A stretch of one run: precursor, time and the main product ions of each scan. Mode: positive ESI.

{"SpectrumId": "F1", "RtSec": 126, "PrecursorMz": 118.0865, "productMz": [116.971, 118.055, 118.087, 118.118], "int": [23, 18, 100, 18]}

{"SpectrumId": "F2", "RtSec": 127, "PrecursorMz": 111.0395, "productMz": [87.003, 88.025, 91.025, 97.030, 99.138, 99.852], "int": [92, 100, 77, 99, 44, 22]}

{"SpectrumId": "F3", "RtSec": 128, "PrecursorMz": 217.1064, "productMz": [97.066, 115.980, 162.009, 173.082, 175.955, 193.118, 194.946, 194.990, 211.016, 217.103], "int": [26, 28, 30, 38, 31, 34, 35, 19, 33, 100]}

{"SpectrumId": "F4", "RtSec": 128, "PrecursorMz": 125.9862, "productMz": [103.522, 114.988], "int": [82, 100]}

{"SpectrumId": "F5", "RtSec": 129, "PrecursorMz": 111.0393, "productMz": [87.004, 88.021, 97.108, 98.995, 99.011, 100.983], "int": [100, 98, 22, 49, 80, 34]}

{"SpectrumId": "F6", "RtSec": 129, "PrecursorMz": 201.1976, "productMz": [128.951, 141.962, 156.138, 156.965, 156.982, 162.006, 165.052, 176.985, 180.019, 201.196], "int": [29, 27, 100, 21, 24, 24, 23, 33, 30, 71]}

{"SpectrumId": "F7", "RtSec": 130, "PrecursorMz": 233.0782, "productMz": [192.944, 217.119, 233.075], "int": [48, 31, 100]}

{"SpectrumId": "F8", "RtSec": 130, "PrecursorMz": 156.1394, "productMz": [113.965, 148.815, 156.136], "int": [27, 38, 100]}

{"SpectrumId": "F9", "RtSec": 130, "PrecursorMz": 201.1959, "productMz": [85.026, 99.078, 125.961, 128.953, 156.140, 157.139, 158.976, 174.981, 186.105, 201.198], "int": [17, 20, 17, 21, 100, 17, 18, 19, 19, 43]}

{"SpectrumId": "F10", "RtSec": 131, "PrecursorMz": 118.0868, "productMz": [116.971, 117.089, 117.962, 118.088], "int": [25, 28, 30, 100]}

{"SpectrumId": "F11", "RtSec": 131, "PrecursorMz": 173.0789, "productMz": [84.958, 129.005, 131.029, 131.852, 137.094, 150.013, 150.171, 162.044, 164.988, 173.081], "int": [35, 12, 46, 17, 47, 43, 17, 37, 37, 100]}

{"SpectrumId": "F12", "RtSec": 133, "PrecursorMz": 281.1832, "productMz": [126.049, 150.030, 188.977, 189.043, 223.179, 230.908, 237.960, 238.196, 252.083, 281.183], "int": [32, 31, 30, 25, 63, 28, 25, 24, 29, 100]}

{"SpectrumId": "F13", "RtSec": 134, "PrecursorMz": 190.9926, "productMz": [84.963, 132.888, 141.967, 144.001, 146.048, 167.091, 167.976, 168.982, 175.057, 180.080], "int": [78, 45, 56, 48, 41, 59, 100, 47, 55, 55]}

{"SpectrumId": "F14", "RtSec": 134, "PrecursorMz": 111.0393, "productMz": [87.004, 88.021, 96.008, 97.031, 97.871, 98.916], "int": [100, 22, 84, 54, 48, 70]}

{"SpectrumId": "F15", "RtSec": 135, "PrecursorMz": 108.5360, "productMz": [98.512], "int": [100]}

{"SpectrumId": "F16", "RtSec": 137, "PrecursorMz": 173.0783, "productMz": [98.028, 122.021, 150.010, 173.075], "int": [41, 47, 100, 99]}

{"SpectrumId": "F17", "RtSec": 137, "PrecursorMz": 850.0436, "productMz": [281.934, 293.984, 319.937, 421.387, 471.745, 592.032, 675.980, 807.996, 833.079, 850.052], "int": [19, 18, 17, 20, 21, 17, 16, 100, 16, 39]}

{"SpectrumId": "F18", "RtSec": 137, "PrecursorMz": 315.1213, "productMz": [105.030, 149.060, 157.187, 170.106, 212.172, 231.025, 253.009, 261.066, 299.256, 301.258], "int": [48, 100, 40, 37, 89, 36, 41, 35, 44, 41]}

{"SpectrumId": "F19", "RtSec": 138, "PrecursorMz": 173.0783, "productMz": [85.026, 109.099, 123.102, 132.021, 141.962, 150.014, 173.077], "int": [41, 53, 16, 45, 42, 35, 100]}

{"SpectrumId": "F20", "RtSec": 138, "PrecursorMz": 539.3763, "productMz": [183.083, 281.188, 282.184, 485.821, 498.993, 507.508, 507.992, 509.988, 537.214, 539.374], "int": [43, 100, 59, 44, 75, 44, 79, 84, 42, 66]}

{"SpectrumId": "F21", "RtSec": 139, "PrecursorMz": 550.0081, "productMz": [115.958, 289.137, 299.927, 337.108, 338.179, 470.085, 519.508, 526.993, 531.502, 537.998], "int": [42, 37, 45, 47, 48, 42, 55, 100, 42, 50]}

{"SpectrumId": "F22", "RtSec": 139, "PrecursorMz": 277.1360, "productMz": [91.057, 118.053, 125.030, 174.080, 175.084, 183.069, 189.076, 221.121, 233.127, 277.135], "int": [50, 48, 44, 100, 41, 41, 52, 35, 39, 41]}

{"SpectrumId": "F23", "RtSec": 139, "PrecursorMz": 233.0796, "productMz": [91.095, 145.027, 162.822, 187.981, 188.077, 233.076], "int": [37, 53, 53, 63, 19, 100]}

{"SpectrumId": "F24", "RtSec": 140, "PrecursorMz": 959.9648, "productMz": [126.053, 233.082, 307.201, 338.947, 339.137, 648.737, 652.835, 941.486, 957.992, 959.961], "int": [34, 32, 33, 31, 36, 33, 36, 37, 44, 100]}

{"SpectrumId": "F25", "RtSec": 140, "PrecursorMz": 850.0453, "productMz": [279.922, 289.945, 304.930, 308.958, 317.934, 500.149, 628.936, 635.078, 808.000, 850.048], "int": [20, 21, 20, 19, 22, 23, 23, 20, 100, 23]}

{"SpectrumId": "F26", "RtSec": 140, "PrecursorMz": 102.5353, "productMz": [79.018, 85.027, 88.024, 97.033], "int": [59, 26, 100, 27]}

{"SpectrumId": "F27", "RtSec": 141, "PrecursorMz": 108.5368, "productMz": [87.000, 90.961, 96.009, 98.940], "int": [100, 54, 84, 51]}

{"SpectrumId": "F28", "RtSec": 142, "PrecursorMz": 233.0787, "productMz": [107.923, 114.055, 151.977, 157.087, 194.935, 199.059, 205.021, 215.062, 217.139, 233.076], "int": [15, 26, 29, 37, 25, 27, 27, 25, 27, 100]}

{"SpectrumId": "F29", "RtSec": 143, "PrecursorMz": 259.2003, "productMz": [105.069, 156.140, 157.142, 203.073, 212.155, 220.110, 235.043, 241.216, 254.025, 259.198], "int": [17, 100, 41, 17, 15, 13, 15, 26, 17, 19]}

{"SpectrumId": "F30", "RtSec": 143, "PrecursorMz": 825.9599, "productMz": [114.091, 228.906, 270.932, 304.802, 355.909, 413.265, 493.012, 579.924, 779.627, 825.965], "int": [45, 36, 60, 36, 42, 49, 39, 46, 45, 100]}

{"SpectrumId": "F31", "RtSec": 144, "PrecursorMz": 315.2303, "productMz": [135.116, 149.058, 182.989, 212.166, 212.193, 213.180, 214.764, 217.063, 250.936, 296.111], "int": [27, 45, 20, 100, 18, 30, 18, 17, 25, 17]}

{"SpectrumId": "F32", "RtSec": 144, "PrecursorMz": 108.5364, "productMz": [87.002, 95.007, 96.009, 97.514, 98.516], "int": [92, 72, 80, 100, 82]}

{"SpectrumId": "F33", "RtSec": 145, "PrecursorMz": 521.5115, "productMz": [257.111, 333.142, 337.101, 354.227, 394.891, 423.209, 432.973, 444.047, 499.082, 507.493], "int": [50, 77, 71, 79, 71, 100, 48, 82, 97, 79]}

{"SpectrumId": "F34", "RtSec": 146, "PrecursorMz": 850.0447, "productMz": [319.930, 372.998, 404.845, 405.253, 507.883, 647.381, 675.964, 807.998, 847.949, 850.048], "int": [18, 17, 20, 18, 17, 23, 17, 100, 17, 37]}

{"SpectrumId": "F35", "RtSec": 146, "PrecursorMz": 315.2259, "productMz": [85.070, 106.033, 149.060, 150.067, 194.070, 212.167, 213.168, 253.066, 272.922, 274.998], "int": [33, 27, 100, 34, 20, 71, 31, 24, 26, 24]}

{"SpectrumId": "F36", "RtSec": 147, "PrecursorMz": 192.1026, "productMz": [82.010, 90.977, 97.997, 125.986, 151.957, 167.976, 168.002, 168.978, 170.975, 192.102], "int": [16, 12, 10, 14, 10, 24, 16, 15, 13, 100]}

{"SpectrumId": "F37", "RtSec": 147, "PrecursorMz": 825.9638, "productMz": [228.930, 256.923, 437.960, 456.894, 478.871, 585.544, 686.742, 693.935, 709.062, 825.952], "int": [29, 22, 27, 26, 26, 23, 31, 21, 23, 100]}

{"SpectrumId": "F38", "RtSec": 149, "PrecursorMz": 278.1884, "productMz": [113.019, 135.116, 149.069, 157.015, 186.966, 205.086, 233.130, 234.042, 255.056, 278.188], "int": [32, 42, 32, 28, 40, 44, 38, 41, 31, 100]}

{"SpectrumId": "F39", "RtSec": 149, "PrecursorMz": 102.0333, "productMz": [82.021, 84.962, 88.021, 100.030], "int": [46, 42, 100, 43]}

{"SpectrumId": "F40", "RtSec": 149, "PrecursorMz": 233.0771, "productMz": [148.076, 169.968, 210.050, 217.150, 222.135, 233.080], "int": [37, 27, 3, 27, 13, 100]}

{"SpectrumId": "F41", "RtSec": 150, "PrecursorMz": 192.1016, "productMz": [90.907, 91.050, 108.082, 113.944, 129.018, 164.067, 167.977, 168.990, 169.979, 192.102], "int": [9, 15, 15, 11, 11, 11, 14, 10, 11, 100]}

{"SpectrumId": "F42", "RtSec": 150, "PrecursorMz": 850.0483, "productMz": [176.977, 232.918, 411.960, 454.759, 490.952, 524.053, 807.997, 808.113, 809.004, 850.047], "int": [25, 48, 28, 29, 37, 32, 100, 28, 40, 35]}

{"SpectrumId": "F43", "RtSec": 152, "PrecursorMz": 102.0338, "productMz": [79.018, 84.960, 88.022, 97.029, 98.028], "int": [65, 87, 100, 59, 54]}

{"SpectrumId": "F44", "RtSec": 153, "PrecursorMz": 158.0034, "productMz": [106.995, 116.982, 125.004, 140.033, 147.049, 148.025, 158.000], "int": [36, 43, 100, 20, 13, 34, 28]}

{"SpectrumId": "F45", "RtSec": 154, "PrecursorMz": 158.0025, "productMz": [90.976, 95.916, 106.991, 107.057, 125.000], "int": [39, 26, 100, 9, 80]}

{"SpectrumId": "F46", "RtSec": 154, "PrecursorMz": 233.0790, "productMz": [84.958, 123.917, 192.941, 197.994, 221.070, 233.080], "int": [31, 35, 27, 27, 29, 100]}

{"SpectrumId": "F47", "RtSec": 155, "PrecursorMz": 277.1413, "productMz": [146.048, 149.021, 167.093, 229.996, 233.067, 233.127, 253.012, 255.024, 258.822, 267.045], "int": [66, 66, 66, 60, 77, 66, 66, 63, 100, 70]}

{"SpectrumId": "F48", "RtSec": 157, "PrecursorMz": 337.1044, "productMz": [121.101, 138.988, 152.104, 256.082, 272.994, 279.011, 320.186, 321.215, 335.195, 337.105], "int": [25, 22, 16, 28, 24, 22, 19, 16, 20, 100]}

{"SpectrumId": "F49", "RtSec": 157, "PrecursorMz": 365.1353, "productMz": [138.967, 175.948, 193.995, 195.065, 200.126, 210.007, 320.912, 326.025, 363.230, 365.138], "int": [47, 18, 50, 48, 56, 36, 34, 38, 27, 100]}

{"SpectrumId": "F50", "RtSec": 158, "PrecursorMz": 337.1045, "productMz": [203.050, 220.149, 245.056, 265.126, 278.149, 298.896, 327.171, 331.250, 335.333, 337.109], "int": [20, 19, 21, 19, 20, 26, 21, 24, 29, 100]}

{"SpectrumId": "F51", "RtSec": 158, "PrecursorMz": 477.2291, "productMz": [235.928, 246.937, 309.166, 337.948, 341.165, 394.951, 416.987, 452.185, 462.285, 477.232], "int": [14, 10, 19, 15, 9, 24, 9, 13, 11, 100]}

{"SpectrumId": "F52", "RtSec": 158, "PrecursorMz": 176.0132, "productMz": [96.088, 106.992, 116.975, 125.002, 140.990, 154.079, 158.004, 159.006, 163.981, 176.014], "int": [26, 58, 36, 53, 20, 21, 79, 19, 29, 100]}

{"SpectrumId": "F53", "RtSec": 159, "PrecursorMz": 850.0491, "productMz": [227.912, 292.173, 355.684, 379.027, 384.983, 403.954, 558.450, 635.965, 636.155, 807.998], "int": [44, 48, 69, 46, 49, 47, 51, 47, 49, 100]}

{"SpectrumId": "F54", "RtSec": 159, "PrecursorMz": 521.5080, "productMz": [225.075, 288.147, 309.183, 340.930, 349.852, 369.298, 398.840, 438.085, 498.492, 505.315], "int": [55, 48, 38, 41, 39, 57, 44, 77, 100, 51]}

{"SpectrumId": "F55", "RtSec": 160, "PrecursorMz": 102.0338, "productMz": [79.017, 84.960, 88.022], "int": [71, 17, 100]}

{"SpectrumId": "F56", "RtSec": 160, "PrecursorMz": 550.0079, "productMz": [134.004, 256.897, 331.211, 337.098, 461.205, 526.993, 527.500, 531.516, 531.580, 538.491], "int": [46, 58, 41, 37, 37, 100, 41, 51, 39, 42]}

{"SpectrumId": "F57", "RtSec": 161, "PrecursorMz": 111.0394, "productMz": [79.017, 87.004, 88.021, 99.015], "int": [66, 83, 100, 87]}

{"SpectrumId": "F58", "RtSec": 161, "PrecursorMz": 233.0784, "productMz": [140.992, 143.990, 147.115, 148.018, 174.007, 180.072, 183.075, 208.962, 217.107, 233.080], "int": [43, 33, 39, 35, 38, 36, 35, 39, 34, 100]}

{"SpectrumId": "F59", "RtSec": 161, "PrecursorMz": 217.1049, "productMz": [97.991, 131.091, 143.999, 174.976, 178.969, 185.025, 194.947, 195.052, 217.105], "int": [32, 15, 39, 34, 20, 28, 39, 27, 100]}

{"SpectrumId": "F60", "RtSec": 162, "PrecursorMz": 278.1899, "productMz": [121.059, 127.106, 133.097, 149.023, 174.074, 190.945, 205.084, 233.134, 254.907, 270.121], "int": [70, 87, 68, 89, 75, 86, 100, 61, 71, 92]}

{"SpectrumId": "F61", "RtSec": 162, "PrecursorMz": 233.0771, "productMz": [155.103, 190.936, 217.107, 224.027, 226.979, 233.077], "int": [38, 40, 58, 36, 38, 100]}

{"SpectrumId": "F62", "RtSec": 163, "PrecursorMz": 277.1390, "productMz": [102.054, 142.996, 176.977, 180.117, 191.089, 193.096, 203.104, 221.115, 253.987, 254.935], "int": [100, 87, 60, 66, 87, 69, 62, 80, 91, 67]}

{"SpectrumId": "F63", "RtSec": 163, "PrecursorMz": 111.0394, "productMz": [87.002, 88.023, 96.006, 97.031, 99.987], "int": [90, 100, 99, 86, 23]}

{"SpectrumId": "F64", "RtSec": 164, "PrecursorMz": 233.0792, "productMz": [99.989, 121.151, 174.978, 192.944, 211.013, 211.123, 211.929, 211.987, 233.079], "int": [22, 32, 13, 37, 13, 38, 27, 40, 100]}

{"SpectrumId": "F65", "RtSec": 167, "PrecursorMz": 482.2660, "productMz": [124.036, 294.912, 307.107, 347.054, 355.171, 371.920, 399.070, 444.159, 462.807, 478.153], "int": [42, 100, 54, 81, 76, 67, 71, 55, 59, 39]}

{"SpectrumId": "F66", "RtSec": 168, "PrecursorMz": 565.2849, "productMz": [169.044, 336.051, 338.105, 434.857, 462.499, 498.491, 520.981, 545.605, 545.944, 565.283], "int": [8, 9, 9, 8, 10, 8, 8, 8, 8, 100]}

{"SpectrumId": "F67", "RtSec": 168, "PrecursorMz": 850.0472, "productMz": [237.957, 327.991, 388.999, 429.963, 524.945, 675.987, 795.521, 807.998, 809.038, 850.040], "int": [25, 24, 26, 34, 28, 36, 27, 100, 24, 28]}

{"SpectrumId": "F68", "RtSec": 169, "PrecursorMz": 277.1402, "productMz": [125.041, 149.013, 164.062, 176.943, 191.060, 191.085, 219.930, 222.112, 233.127, 257.260], "int": [77, 68, 85, 84, 90, 100, 85, 70, 83, 80]}

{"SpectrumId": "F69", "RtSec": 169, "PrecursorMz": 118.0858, "productMz": [117.050, 117.098, 117.964, 118.086, 118.126], "int": [19, 24, 22, 100, 20]}

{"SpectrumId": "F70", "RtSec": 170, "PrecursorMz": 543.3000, "productMz": [133.090, 169.049, 199.095, 213.138, 239.142, 348.993, 498.975, 499.011, 507.495, 543.305], "int": [39, 35, 49, 41, 36, 36, 38, 40, 55, 100]}

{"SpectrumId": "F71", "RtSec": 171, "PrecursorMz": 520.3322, "productMz": [121.872, 133.087, 147.829, 177.110, 221.146, 339.829, 441.461, 503.311, 504.312, 520.327], "int": [27, 100, 35, 28, 34, 28, 28, 64, 37, 96]}

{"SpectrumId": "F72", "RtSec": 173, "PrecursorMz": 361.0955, "productMz": [155.098, 167.055, 177.026, 241.039, 241.142, 243.947, 259.052, 298.950, 301.134, 322.759], "int": [40, 40, 39, 100, 40, 38, 70, 46, 41, 41]}

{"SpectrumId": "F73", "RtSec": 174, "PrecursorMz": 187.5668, "productMz": [95.052, 107.024, 127.095, 145.983, 159.011, 163.114, 167.066, 171.941, 176.060, 177.020], "int": [59, 55, 47, 49, 57, 57, 58, 55, 100, 67]}

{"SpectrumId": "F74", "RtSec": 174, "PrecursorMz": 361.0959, "productMz": [151.108, 163.077, 169.013, 201.033, 223.028, 241.038, 242.042, 259.050, 292.075, 351.199], "int": [26, 32, 27, 27, 65, 100, 39, 52, 35, 50]}

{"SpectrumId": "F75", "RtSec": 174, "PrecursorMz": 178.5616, "productMz": [116.031, 121.069, 125.039, 135.053, 139.075, 147.030, 161.059, 163.063, 176.061, 177.020], "int": [33, 92, 32, 31, 44, 32, 32, 37, 100, 30]}

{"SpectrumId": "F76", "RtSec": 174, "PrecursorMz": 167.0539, "productMz": [84.956, 89.014, 95.046, 125.084, 125.988, 131.077, 138.048, 141.056, 151.010, 167.052], "int": [48, 58, 45, 56, 47, 68, 62, 52, 48, 100]}

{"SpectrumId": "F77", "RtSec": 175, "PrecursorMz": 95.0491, "productMz": [95.049, 95.104], "int": [100, 5]}

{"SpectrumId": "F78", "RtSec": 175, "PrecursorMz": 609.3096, "productMz": [133.084, 252.036, 335.908, 402.273, 443.016, 478.418, 505.279, 566.445, 591.353, 609.307], "int": [9, 8, 8, 7, 8, 7, 8, 8, 7, 100]}

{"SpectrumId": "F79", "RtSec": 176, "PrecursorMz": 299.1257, "productMz": [89.985, 143.997, 161.058, 162.059, 230.147, 239.237, 257.248, 259.027, 265.948, 282.061], "int": [16, 20, 100, 28, 19, 22, 16, 23, 20, 19]}

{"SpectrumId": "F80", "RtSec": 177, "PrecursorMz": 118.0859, "productMz": [91.888, 107.512, 118.088], "int": [22, 9, 100]}

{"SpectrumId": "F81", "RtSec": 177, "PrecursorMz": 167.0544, "productMz": [98.015, 109.068, 116.967, 125.984, 131.027, 131.068, 136.021, 143.994, 148.066, 151.097], "int": [41, 39, 36, 45, 40, 35, 22, 100, 12, 50]}

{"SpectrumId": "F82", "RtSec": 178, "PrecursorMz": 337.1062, "productMz": [165.082, 169.029, 177.112, 217.025, 230.114, 235.086, 288.991, 305.045, 335.145, 337.105], "int": [25, 22, 18, 20, 26, 22, 17, 17, 17, 100]}

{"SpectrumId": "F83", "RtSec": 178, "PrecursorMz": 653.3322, "productMz": [133.085, 155.068, 250.936, 337.098, 432.175, 514.919, 559.018, 579.733, 615.853, 653.333], "int": [27, 24, 31, 29, 26, 27, 23, 22, 29, 100]}

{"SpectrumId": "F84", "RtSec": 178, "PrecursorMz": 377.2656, "productMz": [195.121, 240.197, 241.197, 274.207, 306.940, 323.907, 343.262, 359.334, 362.223, 371.196], "int": [32, 100, 57, 34, 40, 32, 40, 39, 34, 44]}

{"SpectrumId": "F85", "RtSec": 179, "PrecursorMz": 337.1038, "productMz": [89.069, 164.926, 186.089, 208.104, 242.997, 315.151, 327.172, 327.676, 335.154, 337.107], "int": [20, 16, 20, 19, 21, 18, 23, 17, 21, 100]}

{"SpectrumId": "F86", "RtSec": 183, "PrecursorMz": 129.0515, "productMz": [96.006, 98.101, 100.080, 110.020, 112.007, 125.039], "int": [83, 70, 72, 87, 61, 100]}

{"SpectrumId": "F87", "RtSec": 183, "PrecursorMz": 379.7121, "productMz": [89.056, 131.063, 140.066, 185.119, 252.121, 252.974, 347.169, 363.253, 371.194, 371.697], "int": [100, 43, 38, 40, 45, 41, 45, 41, 54, 54]}

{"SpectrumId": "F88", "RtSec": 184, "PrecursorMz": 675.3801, "productMz": [89.060, 133.086, 177.115, 305.163, 322.906, 339.841, 356.247, 521.072, 560.411, 675.378], "int": [73, 59, 74, 39, 42, 53, 40, 47, 53, 100]}

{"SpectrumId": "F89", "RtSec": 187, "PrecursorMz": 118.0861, "productMz": [118.086], "int": [100]}

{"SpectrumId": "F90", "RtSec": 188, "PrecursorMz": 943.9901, "productMz": [221.120, 402.884, 453.958, 492.897, 561.978, 610.428, 619.766, 851.918, 941.019, 943.985], "int": [11, 10, 10, 10, 12, 15, 10, 12, 14, 100]}

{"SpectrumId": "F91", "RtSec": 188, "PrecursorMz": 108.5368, "productMz": [98.514], "int": [100]}

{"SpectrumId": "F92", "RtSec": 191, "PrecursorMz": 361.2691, "productMz": [133.089, 163.076, 163.096, 213.170, 228.035, 253.018, 258.206, 259.972, 359.184, 361.267], "int": [14, 15, 24, 19, 16, 14, 100, 16, 15, 21]}

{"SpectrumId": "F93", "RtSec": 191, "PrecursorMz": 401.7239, "productMz": [89.059, 99.043, 133.086, 188.107, 274.156, 318.694, 362.064, 378.671, 393.210, 393.706], "int": [72, 73, 100, 45, 58, 44, 45, 47, 78, 75]}

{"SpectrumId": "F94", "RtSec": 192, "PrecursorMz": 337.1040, "productMz": [192.947, 232.839, 240.269, 279.274, 282.014, 293.187, 299.043, 311.214, 326.840, 337.104], "int": [26, 36, 33, 23, 31, 45, 25, 37, 36, 100]}

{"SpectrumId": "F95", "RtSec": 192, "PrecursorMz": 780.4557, "productMz": [89.059, 133.086, 137.054, 177.113, 430.078, 464.866, 496.806, 669.936, 763.442, 780.461], "int": [50, 49, 31, 39, 32, 30, 34, 37, 100, 52]}

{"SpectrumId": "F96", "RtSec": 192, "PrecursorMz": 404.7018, "productMz": [89.062, 111.047, 131.068, 133.083, 144.075, 221.147, 232.909, 258.819, 263.148, 404.705], "int": [58, 46, 33, 38, 39, 41, 38, 32, 38, 100]}

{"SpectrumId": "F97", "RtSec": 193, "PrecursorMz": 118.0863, "productMz": [99.945, 118.086], "int": [15, 100]}

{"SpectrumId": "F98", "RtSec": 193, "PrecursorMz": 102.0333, "productMz": [79.019, 83.050, 88.023, 91.029, 97.027], "int": [100, 35, 45, 32, 49]}

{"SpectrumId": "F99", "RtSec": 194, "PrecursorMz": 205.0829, "productMz": [93.022, 97.068, 145.000, 146.958, 175.118, 187.004, 187.126, 190.969, 197.011, 205.084], "int": [8, 9, 11, 9, 4, 9, 9, 2, 9, 100]}

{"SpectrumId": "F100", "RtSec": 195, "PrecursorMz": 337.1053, "productMz": [117.096, 123.082, 157.032, 234.934, 248.937, 252.965, 261.050, 283.211, 284.098, 337.107], "int": [48, 29, 44, 43, 63, 44, 29, 48, 34, 100]}

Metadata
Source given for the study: Homo sapiens
Mass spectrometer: maXis
Method: UPLC-Q-TOF maXis positive mode
Material: personal beauty product
Project: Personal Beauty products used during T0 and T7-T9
